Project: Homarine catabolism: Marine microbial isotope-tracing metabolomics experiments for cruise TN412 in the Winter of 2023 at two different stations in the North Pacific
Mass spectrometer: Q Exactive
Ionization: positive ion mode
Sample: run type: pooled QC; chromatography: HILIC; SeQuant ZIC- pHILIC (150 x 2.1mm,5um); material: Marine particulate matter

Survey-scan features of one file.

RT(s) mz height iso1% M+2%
921 250.988 7.2e6 - -
926 338.342 6.0e5 - -
926 268.015 4.7e5 - -
928 367.094 5.1e5 - -
942 114.092 4.4e5 - -
949 166.065 5.1e5 - -
951 92.037 3.7e5 - -
957 98.072 3.8e5 - -
967 114.092 4.4e5 - -
1018 82.538 4.1e5 - -
1028 83.061 3.7e5 - -
1031 61.040 4.4e5 - -
1032 104.071 3.7e5 - -
1045 74.097 6.7e5 - -
1114 82.538 3.9e5 - -
1145 98.072 3.7e5 - -
1146 61.040 5.3e5 - -
1149 257.933 1.2e6 - -
1164 175.119 1.1e6 7 -
1171 61.040 4.7e5 - -
1219 82.538 3.7e5 - -
1244 98.072 4.5e5 - -
1282 98.072 3.8e5 - -
1299 75.056 3.8e5 - -
1325 114.092 5.5e5 - -
1361 98.072 4.0e5 - -
1371 128.954 3.9e5 - -
1372 118.087 3.7e5 - -
1386 155.982 6.0e5 - -
1387 95.050 4.2e5 - -
1388 181.031 9.2e5 - -
1388 95.086 3.8e5 - -
1389 118.035 4.4e5 - -
1390 123.041 1.4e7 4 15
1390 141.051 3.3e6 13 14
1390 124.041 1.7e6 - -
1390 84.012 4.6e5 3 -
1390 95.050 4.5e5 - -
1390 140.004 4.0e5 - -
1399 95.050 4.7e5 - -
1402 166.046 7.4e5 - -
1402 128.954 5.0e5 - -
1405 95.050 5.4e5 - -
1410 118.035 5.3e5 - -
1410 74.061 3.8e5 - -
1420 84.012 5.0e5 - -
1421 97.992 2.5e6 - -
1422 83.015 4.2e5 - -
1423 118.035 6.1e5 - -
1426 158.015 6.1e5 - -
1426 101.026 5.5e5 - -
1427 84.012 5.1e5 - -
1428 74.061 4.7e5 - -
1431 102.022 6.6e5 - -
1437 82.014 3.1e6 - -
1438 100.025 4.1e6 - -
1440 118.065 1.6e6 - -
1446 118.035 6.3e5 - -
1446 114.092 5.9e5 - -
1449 214.090 2.6e7 - -
1449 141.001 8.9e5 - -
1450 231.116 2.6e6 - -
1450 158.027 1.9e6 - -
1456 75.056 5.4e5 - -
1457 85.077 5.4e5 - -
1458 122.007 1.9e6 16 -
1458 96.958 7.2e5 - -
1459 215.093 2.9e6 - -
1459 120.973 2.4e6 15 15
1459 136.950 3.8e5 - -
1460 186.944 4.7e6 13 15
1460 216.086 1.2e6 - -
1460 162.929 1.1e6 - -
1460 95.050 1.0e6 - -
1460 61.040 7.8e5 - -
1461 82.538 1.3e6 - -
1462 202.922 1.4e6 - -
1462 308.886 5.6e5 - -
1463 252.916 6.1e5 19 -
1463 268.893 1.0e6 - -
1463 530.815 5.2e5 - -
1466 85.077 1.1e6 - -
1466 119.082 3.8e5 - -
1473 114.092 5.6e5 - -
1476 739.814 4.5e5 - -
1478 826.739 4.6e5 - -
1479 873.804 1.0e6 - -
1479 864.784 9.4e5 - -
1479 729.793 5.3e5 - -
1480 665.820 1.3e6 - -
1481 720.776 1.1e6 - -
1481 843.806 5.4e5 - -
1481 371.882 4.9e5 - -
1482 791.794 1.1e6 - -
1482 444.874 7.9e5 - -
1482 561.829 7.8e5 - -
1482 844.775 7.3e5 - -
1482 770.314 6.1e5 - -
1482 875.775 5.0e5 - -
1482 644.841 4.0e5 - -
1482 433.883 3.7e5 - -
1483 674.839 4.7e6 12 -
1483 789.822 1.5e6 15 -
1483 634.820 9.3e5 - -
1483 718.802 7.2e5 - -
1483 740.783 5.4e5 - -
1483 771.784 4.0e5 - -
1483 751.775 3.7e5 - -
1483 760.794 1.4e6 16 -
1483 782.776 1.0e6 - -
1483 541.819 8.3e5 - -
1483 833.784 7.0e5 - -
1484 643.839 3.7e6 - -
1484 685.830 3.4e6 - -
1484 822.794 2.7e6 - -
1484 853.794 2.1e6 - -
1484 717.332 1.1e6 - -
1484 550.838 9.6e5 - -
1484 413.860 7.9e5 - -
1484 812.305 6.7e5 - -
1484 854.295 6.0e5 - -
1484 832.313 4.2e5 - -
1484 488.838 4.1e5 - -
1484 813.775 4.1e5 - -
1484 655.331 4.1e5 - -
1484 706.841 3.7e5 - -
1485 800.813 6.2e6 - -
1485 811.803 2.5e6 15 -
1485 658.775 1.8e6 - -
1485 497.856 1.4e6 - -
1485 466.857 8.8e5 - -
1485 749.803 8.2e5 - -
1485 519.839 8.2e5 - -
1485 603.819 7.8e5 - -
1485 602.349 6.6e5 77 -
1485 398.885 5.0e5 - -
1485 728.823 4.2e5 - -
1486 758.821 3.5e6 19 -
1486 696.821 2.0e6 15 -
1486 780.802 1.4e6 - -
1486 687.802 6.9e5 - -
1486 487.868 5.5e5 - -
1486 781.303 4.3e5 - -
1487 530.831 2.6e6 - -
1487 717.833 1.0e6 - -
1487 644.340 6.6e5 - -
1487 655.833 5.6e5 - -
1487 790.323 5.1e5 - -
1487 698.767 4.6e5 - -
1487 560.358 4.6e5 - -
1487 823.796 4.6e5 - -
1487 583.811 4.5e5 - -
1487 605.793 4.2e5 - -
1487 622.859 3.7e5 - -
1488 663.848 3.1e6 - -
1488 769.812 2.7e6 15 -
1488 612.839 2.3e6 - -
1488 623.829 1.4e6 - -
1488 633.349 8.1e5 - -
1488 591.358 6.7e5 68 -
1488 625.793 6.6e5 - -
1488 499.829 6.3e5 - -
1488 101.071 4.3e5 - -
1488 667.793 4.0e5 - -
1488 895.785 3.9e5 - -
1489 592.829 3.8e6 10 -
1489 601.847 3.6e6 - -
1489 559.856 3.3e6 - -
1489 727.821 2.9e6 - -
1489 842.804 2.8e6 - -
1489 614.812 2.5e6 - -
1489 705.839 2.3e6 - -
1489 747.830 2.2e6 - -
1489 592.803 1.8e6 - -
1489 728.322 7.5e5 - -
1489 802.783 7.4e5 - -
1489 695.852 5.5e5 46 -
1489 748.332 4.8e5 - -
1489 549.367 4.1e5 - -
1490 74.061 1.6e6 - -
1490 85.077 1.4e6 - -
1490 831.813 1.3e6 - -
1490 675.341 1.0e6 - -
1490 759.323 9.2e5 - -
1490 801.314 6.8e5 145 -
1490 686.331 6.3e5 65 -
1490 119.082 5.7e5 - -
1490 622.358 5.3e5 - -
1490 742.756 4.8e5 - -
1490 779.834 4.2e5 - -
1491 843.305 7.2e5 - -
1491 656.802 6.0e5 - -
1491 664.349 5.9e5 - -
1491 582.339 3.9e5 - -
1492 60.045 1.2e6 - -
1492 706.341 5.4e5 - -
1492 613.340 4.0e5 - -
1492 103.087 5.1e5 - -
